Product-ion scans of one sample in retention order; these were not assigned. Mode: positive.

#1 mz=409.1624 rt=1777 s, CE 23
> 33 % | 409.1606
8–33 % | 56.9520, 58.0485, 129.0608, 256.9985, 302.0071, 307.8819, 407.4205

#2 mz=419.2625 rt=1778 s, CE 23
> 33 % | 51.5975, 54.1157, 57.8384, 81.0145, 99.0759, 101.6896, 102.1795, 118.2404, 120.2825

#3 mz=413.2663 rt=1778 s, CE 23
> 33 % | 413.2658
8–33 % | 85.8905, 90.8848

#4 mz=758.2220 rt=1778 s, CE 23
> 33 % | 299.0616, 355.0696, 359.0284, 415.0367, 429.0887, 503.1066
8–33 % | 167.0557, 221.0849, 225.0434, 239.0950, 281.0506, 295.1033, 341.0180, 758.2220
≤ 8 % | 88.9783, 149.0448, 369.1226, 739.4951

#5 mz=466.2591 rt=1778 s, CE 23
> 33 % | 73.9981, 98.9682, 352.1821, 369.8162

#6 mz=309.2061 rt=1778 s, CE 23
> 33 % | 57.5679, 61.8614, 69.4991, 81.1421, 101.5794, 133.7468, 191.4232, 211.3395, 219.4163

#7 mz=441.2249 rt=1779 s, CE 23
> 33 % | 441.2247
≤ 8 % | 172.0591, 213.9477, 227.2055, 336.4054, 382.1842

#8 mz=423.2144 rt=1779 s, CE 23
> 33 % | 423.2144
8–33 % | 133.8566, 316.2892, 418.4476

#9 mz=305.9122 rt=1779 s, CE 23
> 33 % | 63.0208, 64.7177, 73.1168, 83.1592, 90.7342, 94.6508, 148.0111

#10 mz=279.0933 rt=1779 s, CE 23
> 33 % | 279.0937
8–33 % | 80.9479, 87.0845, 122.0327, 274.7825

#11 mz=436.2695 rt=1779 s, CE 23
> 33 % | 148.0362, 219.8207, 292.8706, 310.1100, 384.0161, 410.1840, 432.6799

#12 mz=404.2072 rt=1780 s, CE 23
> 33 % | 50.5632, 65.1992, 68.1453, 69.9132, 72.6826, 73.9836, 77.6675, 151.5912, 221.6924, 356.7794, 393.5200

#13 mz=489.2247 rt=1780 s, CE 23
> 33 % | 489.2252
≤ 8 % | 137.0487, 295.0980, 374.3063

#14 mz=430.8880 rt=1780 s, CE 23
> 33 % | 54.8909, 70.0003, 103.0108, 145.1367, 236.8181, 269.2531, 360.0282, 361.0266

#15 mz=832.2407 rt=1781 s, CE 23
> 33 % | 355.0697
8–33 % | 182.9998, 221.0842, 239.0952, 281.0510, 299.0623, 415.0367, 429.0894, 503.1057
≤ 8 % | 130.0184, 182.9215, 225.0429, 341.0170, 710.8143

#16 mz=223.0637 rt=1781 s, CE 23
> 33 % | 223.0636
≤ 8 % | 84.9088

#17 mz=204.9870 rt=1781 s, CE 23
> 33 % | 204.9872
8–33 % | 77.0398, 88.9782, 183.8504, 196.0933

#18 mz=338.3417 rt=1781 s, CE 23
> 33 % | 52.9686, 88.9781, 338.3420
8–33 % | 192.1812, 199.1411, 247.8062, 290.9522

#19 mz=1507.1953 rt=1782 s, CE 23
> 33 % | 198.3544, 580.9653, 988.3851, 1356.2693

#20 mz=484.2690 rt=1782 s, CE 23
> 33 % | 144.9669, 205.8044, 395.7208, 436.3407, 484.2750

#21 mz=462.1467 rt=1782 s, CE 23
> 33 % | 51.0591, 54.7292, 72.9157, 81.6367, 83.4908, 203.6316, 262.8047

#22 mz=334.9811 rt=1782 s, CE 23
> 33 % | 88.9783, 205.0236
8–33 % | 93.0937, 103.9918, 106.9733

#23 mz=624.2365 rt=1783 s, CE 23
> 33 % | 66.0529, 66.9157, 88.9781, 204.9214, 207.1136, 220.1352, 221.0844, 239.0952, 312.8713, 435.9896, 454.8966

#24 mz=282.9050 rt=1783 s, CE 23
> 33 % | 54.2788, 56.8733, 62.5072, 75.8148, 78.5603, 92.8802, 247.8485

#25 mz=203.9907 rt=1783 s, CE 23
> 33 % | 203.9907
8–33 % | 57.9912, 112.1333, 164.1010

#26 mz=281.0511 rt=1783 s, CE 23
> 33 % | 55.0123, 70.9261, 94.8836, 102.8843, 123.9363, 138.0140, 196.2414, 202.0657, 241.1258, 281.0515

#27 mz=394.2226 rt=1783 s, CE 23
> 33 % | 84.0997, 209.1177, 363.6541

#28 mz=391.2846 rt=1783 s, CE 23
> 33 % | 63.9839, 237.2058, 376.7924, 384.9000, 388.7914

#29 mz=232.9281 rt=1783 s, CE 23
> 33 % | 58.0686, 88.9784

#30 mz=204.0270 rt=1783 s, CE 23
> 33 % | 204.0269
8–33 % | 53.0268, 88.9778, 194.8634

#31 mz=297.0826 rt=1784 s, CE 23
> 33 % | 51.0460, 71.0712, 88.9779, 105.0244, 114.1022

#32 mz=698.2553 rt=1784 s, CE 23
> 33 % | 80.9478, 107.9668, 221.0849, 239.0950, 295.1032, 369.1229
8–33 % | 79.8738, 150.9490, 264.7320, 645.8882

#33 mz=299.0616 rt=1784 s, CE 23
> 33 % | 82.8673, 254.9185, 299.0625

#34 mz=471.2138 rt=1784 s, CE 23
> 33 % | 471.2156
8–33 % | 52.0075, 72.9757, 108.0254, 128.9578, 198.7876, 221.9311

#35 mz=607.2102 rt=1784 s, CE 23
> 33 % | 103.9415, 321.3532, 338.0464, 345.7491, 465.0675, 501.3311

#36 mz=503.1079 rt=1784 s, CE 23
> 33 % | 167.0555, 281.0515, 299.0621, 359.0281, 415.0367
8–33 % | 104.0983, 149.0449, 355.3578

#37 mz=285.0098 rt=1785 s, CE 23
> 33 % | 54.0218, 101.0107, 119.1439, 211.1810

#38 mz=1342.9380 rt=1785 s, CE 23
> 33 % | 141.8278, 168.9846, 264.8281, 507.5010, 783.2605, 1035.3481, 1104.0870

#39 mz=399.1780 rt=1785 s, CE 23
> 33 % | 399.1776
≤ 8 % | 53.9229, 212.7649, 333.3247, 391.2973

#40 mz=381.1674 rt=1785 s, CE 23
> 33 % | 381.1676
≤ 8 % | 110.9424, 168.0097, 246.0500

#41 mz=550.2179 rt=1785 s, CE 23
> 33 % | 69.9055, 287.1545, 368.9039, 514.3742, 533.2727

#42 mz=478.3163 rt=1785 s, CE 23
> 33 % | 159.8340, 161.0545, 211.1651, 262.0979, 282.7738, 344.7746, 409.3327

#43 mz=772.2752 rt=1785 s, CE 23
> 33 % | 98.8956, 107.9671, 454.5247, 573.0034, 611.6436, 691.3553

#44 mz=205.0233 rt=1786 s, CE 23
> 33 % | 205.0231
8–33 % | 88.9781, 129.8569
≤ 8 % | 77.0288

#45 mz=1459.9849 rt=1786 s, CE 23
> 33 % | 153.5098, 165.3427, 232.1384, 482.6567, 563.2148

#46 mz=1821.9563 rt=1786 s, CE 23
> 33 % | 168.6491, 202.0659, 206.9369, 249.0033, 644.9219, 830.8184, 1040.4399, 1451.1866

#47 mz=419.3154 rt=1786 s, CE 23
> 33 % | 203.0851
8–33 % | 50.5831, 56.4763, 56.6028, 57.2975, 57.4514, 58.7797, 59.5371, 68.1785, 68.7330, 137.0167, 293.5592

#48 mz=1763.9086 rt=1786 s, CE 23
> 33 % | 160.7777, 162.4927, 180.5508, 227.0130, 572.7878, 595.6382, 709.9973, 724.5488, 1260.9102

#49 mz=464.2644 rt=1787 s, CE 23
> 33 % | 63.0758, 99.9571, 136.9553, 166.8180, 202.0889

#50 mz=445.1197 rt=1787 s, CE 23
> 33 % | 359.0282
8–33 % | 64.9078, 70.9563, 186.0536, 213.8553, 214.8127, 260.9366, 261.9174, 283.2257, 347.8226

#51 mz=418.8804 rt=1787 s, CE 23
> 33 % | 117.8659, 118.1197, 135.0064, 152.8122, 163.0743, 220.9609, 231.2328, 282.9062

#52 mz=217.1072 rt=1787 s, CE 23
> 33 % | 155.0700, 217.1058
8–33 % | 82.0723, 90.9759, 96.0248

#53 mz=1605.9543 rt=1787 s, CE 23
> 33 % | 176.5799, 187.7815, 233.1768, 340.3364, 346.8816, 352.6314, 465.3501, 1265.3666

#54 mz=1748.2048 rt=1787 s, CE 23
> 33 % | 152.9254, 162.6302, 182.6589, 254.8925, 338.8084, 435.0081, 454.5499, 485.4024, 695.9956, 1007.1671, 1475.3737

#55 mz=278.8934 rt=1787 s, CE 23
> 33 % | 80.9480, 128.9651, 202.0658

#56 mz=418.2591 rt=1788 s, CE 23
> 33 % | 53.0657, 112.0188, 202.0657, 290.9043, 352.0056

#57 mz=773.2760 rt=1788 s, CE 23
> 33 % | 83.9318, 84.9808, 110.9562, 172.0641, 346.3204

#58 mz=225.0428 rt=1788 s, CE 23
> 33 % | 225.0433
8–33 % | 88.9783, 147.0009, 180.8877

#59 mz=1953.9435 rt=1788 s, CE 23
> 33 % | 158.2694, 169.6423, 173.1476, 173.4868, 209.7345, 246.5058, 308.5830, 377.9653, 440.4888, 596.0347, 727.6987, 878.7349, 1052.2878, 1467.7417, 1669.2770

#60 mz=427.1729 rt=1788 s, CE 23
> 33 % | 427.1722
8–33 % | 58.9029, 242.1243, 248.8919, 254.9458, 286.3177, 375.9771

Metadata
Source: Homo sapiens
Mass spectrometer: Thermo Orbitrap Exploris 240
Treatment: mock infection
Strain: HFF-hTERT fibroblasts
Time: 72 hours post infection
Material: cultured fibroblast cells
Run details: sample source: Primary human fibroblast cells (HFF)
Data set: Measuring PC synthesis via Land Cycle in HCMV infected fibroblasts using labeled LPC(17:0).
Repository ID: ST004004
